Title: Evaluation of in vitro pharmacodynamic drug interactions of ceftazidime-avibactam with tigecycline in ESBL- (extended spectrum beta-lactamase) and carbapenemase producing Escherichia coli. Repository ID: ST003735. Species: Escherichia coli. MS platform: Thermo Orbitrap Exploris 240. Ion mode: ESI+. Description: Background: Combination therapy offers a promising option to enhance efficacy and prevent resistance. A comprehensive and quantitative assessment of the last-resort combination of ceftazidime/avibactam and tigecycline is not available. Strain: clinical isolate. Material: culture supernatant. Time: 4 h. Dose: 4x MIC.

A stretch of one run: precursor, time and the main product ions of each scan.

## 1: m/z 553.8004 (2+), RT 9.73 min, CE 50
127.086;19,
129.102;11,
143.118;43,
155.082;22,
174.448;10,
187.108;23,
228.100;9,
228.408;100,
228.439;20,
244.129;11,
388.084;12,
643.208;10,
835.484;14,
936.491;28

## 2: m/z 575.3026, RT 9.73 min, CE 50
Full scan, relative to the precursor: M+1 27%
70.065;48,
72.081;46,
84.081;100,
111.071;31,
258.145;66,
554.183;42

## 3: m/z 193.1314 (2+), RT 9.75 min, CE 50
60.056;6,
70.065;100,
86.096;17,
116.070;5,
175.119;14,
288.203;10

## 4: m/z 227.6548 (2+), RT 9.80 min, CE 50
70.065;100,
84.081;17,
86.096;8,
129.102;6,
130.086;5,
147.112;6,
183.149;9,
244.166;5

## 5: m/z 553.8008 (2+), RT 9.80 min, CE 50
115.087;20,
123.451;16,
127.087;52,
143.118;68,
155.082;35,
158.854;12,
183.150;18,
187.108;42,
212.102;13,
228.410;100,
244.129;18,
441.083;16,
835.481;26,
936.487;50,
937.498;19

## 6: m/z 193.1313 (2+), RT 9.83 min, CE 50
60.056;6,
70.065;100,
86.096;16,
116.070;4,
175.119;13,
228.424;4,
288.203;10

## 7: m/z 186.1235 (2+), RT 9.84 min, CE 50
60.055;5,
70.065;100,
72.081;16,
158.092;5,
175.119;15,
228.423;10,
274.187;7

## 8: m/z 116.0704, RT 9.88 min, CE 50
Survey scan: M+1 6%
70.065;100,
116.071;21

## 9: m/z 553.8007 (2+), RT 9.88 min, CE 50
127.086;39,
143.118;43,
228.401;100,
228.433;98,
250.019;29,
266.982;23,
327.873;26,
936.491;31

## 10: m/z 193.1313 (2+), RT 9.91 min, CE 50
60.056;6,
70.065;100,
86.096;17,
116.071;5,
175.119;13,
288.203;10

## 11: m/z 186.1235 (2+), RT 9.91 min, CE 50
60.056;5,
70.065;100,
72.081;19,
116.070;4,
175.119;12,
228.414;4,
274.186;9

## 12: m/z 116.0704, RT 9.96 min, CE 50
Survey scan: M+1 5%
70.065;100,
116.070;20

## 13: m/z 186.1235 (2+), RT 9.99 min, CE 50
60.056;5,
70.065;100,
72.081;19,
175.119;15,
228.418;10,
274.188;9

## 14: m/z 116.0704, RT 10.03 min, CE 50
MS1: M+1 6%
70.065;100,
116.071;20

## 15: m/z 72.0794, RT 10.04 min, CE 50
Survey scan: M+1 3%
55.054;100,
57.057;16,
72.081;88

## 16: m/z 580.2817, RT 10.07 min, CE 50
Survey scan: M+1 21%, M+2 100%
69.950;39,
72.081;100,
94.020;40,
96.857;39,
159.114;70,
377.203;44,
391.015;39,
401.721;41

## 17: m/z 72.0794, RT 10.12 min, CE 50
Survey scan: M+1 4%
55.054;100,
57.057;15,
72.081;92

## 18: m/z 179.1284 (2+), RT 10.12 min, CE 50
70.065;100,
84.081;30,
86.096;24,
129.102;7,
130.086;15,
147.113;14,
228.412;18

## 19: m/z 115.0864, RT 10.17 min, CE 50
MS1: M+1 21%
70.065;100,
115.087;7

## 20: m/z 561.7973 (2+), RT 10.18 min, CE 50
127.087;65,
143.117;51,
155.082;27,
166.319;20,
187.108;39,
228.403;100,
228.435;77,
467.773;22,
630.703;21,
655.359;24,
952.479;29

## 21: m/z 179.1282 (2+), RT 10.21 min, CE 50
70.065;100,
84.081;23,
86.096;23,
129.102;6,
130.086;16,
147.112;12,
228.403;9,
228.435;5

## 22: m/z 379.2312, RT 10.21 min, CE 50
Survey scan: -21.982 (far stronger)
67.041;34,
113.991;36,
251.138;100,
348.077;36,
379.229;71

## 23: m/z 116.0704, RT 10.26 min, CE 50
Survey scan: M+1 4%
70.065;100,
116.071;21

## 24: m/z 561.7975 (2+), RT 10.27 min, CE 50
127.086;20,
143.118;20,
187.109;12,
228.398;50,
228.431;100,
509.863;11,
952.470;14

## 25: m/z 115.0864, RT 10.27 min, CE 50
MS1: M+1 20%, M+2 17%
70.065;100,
115.087;6

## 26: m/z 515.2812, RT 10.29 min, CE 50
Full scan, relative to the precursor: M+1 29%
70.065;100,
84.044;31,
84.081;56,
88.093;31,
127.086;36,
129.104;37,
145.030;30,
160.052;30,
178.851;29

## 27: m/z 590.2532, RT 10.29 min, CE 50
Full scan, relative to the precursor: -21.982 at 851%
70.065;49,
72.081;22,
82.948;12,
96.105;15,
305.949;13,
319.138;17,
487.233;18,
533.236;28,
590.246;100

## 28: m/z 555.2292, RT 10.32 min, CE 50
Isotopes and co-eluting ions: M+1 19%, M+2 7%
70.065;100,
358.876;34,
417.382;39,
497.991;34

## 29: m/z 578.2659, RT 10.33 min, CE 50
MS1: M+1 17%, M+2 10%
70.065;100,
178.756;14,
228.403;33,
228.433;19,
245.112;22,
557.167;13

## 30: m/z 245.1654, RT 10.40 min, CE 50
70.065;100

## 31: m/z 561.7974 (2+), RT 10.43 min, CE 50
127.086;16,
143.118;24,
171.076;10,
187.108;20,
228.410;100,
228.440;18,
321.306;11,
361.753;11,
952.482;17

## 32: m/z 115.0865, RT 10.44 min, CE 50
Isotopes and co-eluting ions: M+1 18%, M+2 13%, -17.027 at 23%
70.065;100,
115.087;5

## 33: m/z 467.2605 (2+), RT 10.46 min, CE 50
110.071;100,
110.097;22,
115.722;11,
127.123;21,
155.118;42,
156.077;92,
190.351;11,
228.402;36,
228.434;33,
268.204;10

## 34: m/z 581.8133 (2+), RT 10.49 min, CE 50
143.081;26,
143.118;15,
155.081;15,
171.076;16,
228.403;100,
228.435;71,
412.849;11,
612.313;24

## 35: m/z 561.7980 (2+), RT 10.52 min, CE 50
142.078;13,
143.118;14,
143.249;12,
228.410;100,
324.926;11,
496.954;11,
505.674;13

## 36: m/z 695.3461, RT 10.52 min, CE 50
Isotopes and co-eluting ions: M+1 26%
115.086;31,
127.087;67,
155.082;49,
289.734;26,
335.086;27,
651.357;100

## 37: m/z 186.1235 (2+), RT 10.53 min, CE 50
70.065;100,
72.081;18,
116.071;5,
158.093;6,
175.119;13,
228.417;48,
274.188;8

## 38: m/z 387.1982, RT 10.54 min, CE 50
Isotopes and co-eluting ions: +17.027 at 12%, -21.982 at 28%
70.065;100,
96.081;60,
141.102;19,
294.858;17,
387.202;35

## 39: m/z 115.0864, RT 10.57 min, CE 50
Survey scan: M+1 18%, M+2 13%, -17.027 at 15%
70.065;100,
115.086;7

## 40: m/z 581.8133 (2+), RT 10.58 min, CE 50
127.087;20,
143.082;29,
153.761;11,
171.077;39,
183.150;21,
228.404;100,
228.436;66,
346.500;11,
484.431;11,
555.296;16,
612.309;40,
730.108;13
